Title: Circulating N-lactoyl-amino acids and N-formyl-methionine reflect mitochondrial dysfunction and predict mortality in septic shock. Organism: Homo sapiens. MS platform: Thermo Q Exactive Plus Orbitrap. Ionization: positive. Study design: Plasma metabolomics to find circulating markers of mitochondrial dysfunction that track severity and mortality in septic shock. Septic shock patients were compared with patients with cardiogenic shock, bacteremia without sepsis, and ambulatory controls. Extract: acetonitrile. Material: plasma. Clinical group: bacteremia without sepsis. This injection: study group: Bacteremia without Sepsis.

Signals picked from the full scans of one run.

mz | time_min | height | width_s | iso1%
334.165 | 2.98 | 8.0e4 | 13 | 18
433.314 | 2.98 | 7.9e4 | 35 | 17
494.285 | 2.98 | 7.4e4 | 28 | -
605.237 | 2.98 | 7.0e4 | 18 | -
317.056 | 2.98 | 6.8e4 | 47 | -
467.348 | 2.98 | 6.4e4 | 35 | -
143.082 | 2.98 | 6.0e4 | 19 | -
477.213 | 2.98 | 5.0e4 | 23 | 29
224.125 | 2.98 | 3.7e4 | 10 | -
215.070 | 2.98 | 3.4e4 | 8 | -
218.118 | 2.98 | 3.0e4 | 8 | -
165.926 | 2.98 | 3.0e4 | 24 | -
173.078 | 2.98 | 3.0e4 | 10 | -
583.255 | 3.00 | 7.9e5 | 24 | 38
151.062 | 3.00 | 3.9e5 | 10 | 6
305.086 | 3.00 | 3.8e5 | 10 | 12
308.085 | 3.00 | 3.5e5 | 10 | 12
479.229 | 3.00 | 2.8e5 | 27 | 30
154.061 | 3.00 | 2.5e5 | 10 | 6
324.059 | 3.00 | 2.0e5 | 9 | 12
286.104 | 3.00 | 1.8e5 | 10 | 12
283.104 | 3.00 | 1.7e5 | 12 | 12
341.157 | 3.00 | 1.6e5 | 10 | 14
321.060 | 3.00 | 1.4e5 | 10 | 11
193.097 | 3.00 | 1.2e5 | 10 | -
359.124 | 3.00 | 1.2e5 | 42 | -
185.092 | 3.00 | 4.7e4 | 10 | -
288.088 | 3.00 | 4.6e4 | 40 | -
188.054 | 3.00 | 4.1e4 | 12 | -
312.126 | 3.00 | 3.6e4 | 13 | -
293.147 | 3.00 | 2.9e4 | 27 | -
202.180 | 3.02 | 3.7e5 | 9 | 12
141.139 | 3.02 | 1.7e5 | 10 | -
583.757 | 3.02 | 1.0e5 | 13 | -
136.062 | 3.02 | 8.6e4 | 13 | -
641.213 | 3.02 | 3.5e4 | 18 | -
128.954 | 3.07 | 4.8e5 | 29 | -
174.998 | 3.07 | 2.2e5 | 12 | -
144.928 | 3.07 | 1.3e5 | 33 | -
145.076 | 3.07 | 1.2e5 | 13 | -
218.048 | 3.07 | 6.5e4 | 11 | -
246.109 | 3.07 | 6.3e4 | 9 | -
321.976 | 3.07 | 3.6e4 | 12 | -
190.972 | 3.07 | 3.6e4 | 14 | -
500.179 | 3.07 | 3.6e4 | 13 | -
122.071 | 3.07 | 3.2e4 | 37 | -
104.992 | 3.09 | 2.4e5 | 20 | -
308.184 | 3.09 | 3.8e4 | 13 | -
441.124 | 3.09 | 3.6e4 | 5 | -
285.100 | 3.09 | 3.0e4 | 5 | -
216.123 | 3.09 | 3.0e4 | 10 | -
606.240 | 3.09 | 3.0e4 | 18 | -
174.103 | 3.11 | 4.5e5 | 7 | 10
200.054 | 3.11 | 3.2e5 | 6 | -
160.025 | 3.11 | 2.0e5 | 6 | -
269.126 | 3.11 | 9.4e4 | 7 | -
181.010 | 3.13 | 7.4e5 | 6 | -
80.948 | 3.13 | 3.1e5 | 23 | -
305.197 | 3.13 | 2.9e5 | 7 | 16
75.055 | 3.13 | 2.0e5 | 31 | -
311.040 | 3.13 | 1.5e5 | 5 | -
196.984 | 3.13 | 1.2e5 | 5 | -
157.975 | 3.13 | 8.1e4 | 23 | -
235.108 | 3.13 | 6.9e4 | 6 | -
137.101 | 3.13 | 6.1e4 | 5 | -
296.063 | 3.13 | 5.4e4 | 5 | -
87.055 | 3.13 | 4.2e4 | 52 | -
159.970 | 3.13 | 4.1e4 | 15 | -
282.983 | 3.13 | 3.7e4 | 5 | -
95.024 | 3.13 | 3.2e4 | 13 | -
257.303 | 3.13 | 2.9e4 | 50 | -
182.104 | 3.15 | 9.3e5 | 5 | -
195.099 | 3.15 | 4.2e5 | 7 | -
325.017 | 3.15 | 2.8e5 | 5 | -
125.071 | 3.15 | 2.1e5 | 28 | -
581.239 | 3.15 | 1.3e5 | 21 | -
481.068 | 3.15 | 1.1e5 | 5 | -
267.009 | 3.15 | 1.1e5 | 9 | -
582.245 | 3.15 | 8.7e4 | 20 | -
101.071 | 3.15 | 7.4e4 | 52 | -
384.973 | 3.15 | 7.2e4 | 6 | -
178.072 | 3.15 | 7.1e4 | 4 | -
226.069 | 3.15 | 7.0e4 | 4 | -
289.041 | 3.15 | 6.9e4 | 6 | -
118.065 | 3.15 | 5.0e4 | 9 | -
248.141 | 3.15 | 4.4e4 | 6 | -
99.067 | 3.15 | 4.2e4 | 50 | -
98.060 | 3.15 | 3.2e4 | 15 | -
188.071 | 3.17 | 6.7e5 | 10 | 15
80.948 | 3.17 | 6.3e5 | 12 | -
257.113 | 3.17 | 3.2e5 | 9 | -
267.059 | 3.17 | 2.7e5 | 5 | -
138.055 | 3.17 | 2.7e5 | 7 | -
96.922 | 3.17 | 2.2e5 | 7 | -
186.076 | 3.17 | 1.9e5 | 6 | -
119.035 | 3.17 | 1.5e5 | 5 | -
110.035 | 3.17 | 1.3e5 | 5 | -
404.958 | 3.17 | 1.1e5 | 4 | -
127.123 | 3.17 | 9.1e4 | 7 | -
186.112 | 3.17 | 5.8e4 | 6 | -
130.065 | 3.17 | 5.4e4 | 7 | -
94.040 | 3.17 | 4.2e4 | 6 | -
490.207 | 3.17 | 4.1e4 | 19 | -
95.060 | 3.17 | 3.7e4 | 5 | -
114.060 | 3.19 | 8.5e5 | 7 | -
245.077 | 3.19 | 7.8e5 | 8 | -
251.102 | 3.19 | 3.0e5 | 7 | -
82.945 | 3.19 | 2.2e5 | 12 | -
720.019 | 3.19 | 4.5e4 | 5 | -
114.058 | 3.21 | 4.9e5 | 11 | -
152.022 | 3.21 | 3.2e5 | 9 | -
193.163 | 3.21 | 3.0e5 | 5 | -
370.172 | 3.21 | 2.6e5 | 7 | -
274.201 | 3.21 | 1.6e5 | 12 | -
249.107 | 3.23 | 7.3e5 | 7 | -
300.142 | 3.23 | 9.3e4 | 16 | -
71.048 | 3.23 | 8.8e4 | 13 | -
227.241 | 3.23 | 8.1e4 | 8 | -
100.076 | 3.25 | 4.4e5 | 12 | -
80.049 | 3.25 | 4.2e5 | 19 | -
332.243 | 3.25 | 3.3e5 | 12 | 26
371.167 | 3.25 | 3.3e5 | 8 | -
226.082 | 3.25 | 2.6e5 | 13 | -
99.043 | 3.25 | 1.9e5 | 12 | -
86.070 | 3.25 | 5.5e4 | 13 | -
339.141 | 3.27 | 4.9e5 | 8 | -
86.071 | 3.27 | 3.4e5 | 11 | -
155.093 | 3.27 | 1.7e5 | 9 | -
113.404 | 3.29 | 4.5e5 | 8 | -
112.050 | 3.29 | 4.1e5 | 12 | -
258.108 | 3.29 | 1.9e5 | 9 | -
279.131 | 3.29 | 1.5e5 | 7 | -
114.075 | 3.31 | 7.6e5 | 6 | -
114.026 | 3.31 | 6.1e5 | 10 | -
114.733 | 3.31 | 4.6e5 | 9 | -
300.155 | 3.31 | 3.2e5 | 11 | -
114.056 | 3.33 | 6.1e5 | 11 | -
114.078 | 3.33 | 5.0e5 | 12 | -
114.085 | 3.33 | 3.6e5 | 11 | -
114.044 | 3.33 | 1.9e5 | 11 | -
302.139 | 3.33 | 1.7e5 | 6 | -
315.134 | 3.33 | 5.6e4 | 10 | -
114.052 | 3.35 | 7.3e5 | 7 | -
79.006 | 3.35 | 6.3e4 | 6 | -
784.583 | 3.35 | 4.7e4 | 6 | -
124.087 | 3.37 | 4.1e5 | 88 | -
127.123 | 3.37 | 2.3e5 | 5 | -
79.228 | 3.37 | 1.3e5 | 8 | -
92.037 | 3.37 | 9.5e4 | 11 | -
243.128 | 3.37 | 5.1e4 | 9 | -
114.049 | 3.39 | 3.4e5 | 5 | -
312.130 | 3.39 | 2.8e5 | 9 | 15
240.071 | 3.39 | 1.6e5 | 18 | -
180.088 | 3.39 | 1.1e5 | 7 | -
285.124 | 3.39 | 1.1e5 | 19 | -
272.186 | 3.39 | 8.0e4 | 7 | -
759.573 | 3.39 | 6.4e4 | 5 | -
167.045 | 3.39 | 5.8e4 | 6 | -
248.128 | 3.39 | 5.4e4 | 9 | -
223.097 | 3.39 | 5.1e4 | 10 | -
426.321 | 3.39 | 4.5e4 | 8 | -
111.055 | 3.41 | 3.2e5 | 40 | -
142.086 | 3.41 | 3.2e5 | 11 | 9
229.082 | 3.41 | 1.2e5 | 8 | -
130.159 | 3.41 | 7.6e4 | 61 | -
156.077 | 3.41 | 6.9e4 | 9 | -
210.134 | 3.41 | 5.7e4 | 6 | -
157.061 | 3.41 | 5.4e4 | 10 | -
181.086 | 3.41 | 5.4e4 | 6 | -
97.028 | 3.41 | 4.7e4 | 8 | -
211.071 | 3.41 | 4.6e4 | 8 | -
115.050 | 3.43 | 7.7e5 | 10 | 4
175.054 | 3.43 | 8.0e4 | 9 | -
88.076 | 3.45 | 3.5e5 | 103 | -
160.133 | 3.45 | 1.4e5 | 15 | -
181.061 | 3.45 | 1.2e5 | 13 | -
257.150 | 3.45 | 1.1e5 | 13 | -
230.140 | 3.45 | 6.6e4 | 45 | -
152.057 | 3.45 | 4.9e4 | 9 | -
164.057 | 3.45 | 2.9e4 | 9 | -
100.112 | 3.47 | 8.4e5 | 5 | 9
139.050 | 3.47 | 9.1e4 | 13 | -
114.128 | 3.47 | 7.0e4 | 8 | -
254.118 | 3.47 | 6.2e4 | 9 | -
159.051 | 3.47 | 5.7e4 | 9 | -
361.274 | 3.47 | 4.9e4 | 13 | -
83.086 | 3.47 | 4.7e4 | 5 | -
122.024 | 3.47 | 2.8e4 | 5 | -
116.107 | 3.49 | 7.8e5 | 5 | -
271.093 | 3.49 | 6.8e5 | 9 | 11
125.164 | 3.49 | 3.6e5 | 5 | -
179.147 | 3.49 | 1.2e5 | 5 | -
259.093 | 3.49 | 1.2e5 | 8 | -
79.672 | 3.49 | 7.8e4 | 9 | -
143.082 | 3.49 | 5.4e4 | 28 | -
87.092 | 3.49 | 5.1e4 | 10 | -
223.071 | 3.49 | 3.5e4 | 8 | -
122.096 | 3.51 | 1.2e5 | 15 | -
110.071 | 3.51 | 7.9e4 | 21 | -
665.245 | 3.51 | 4.6e4 | 5 | -
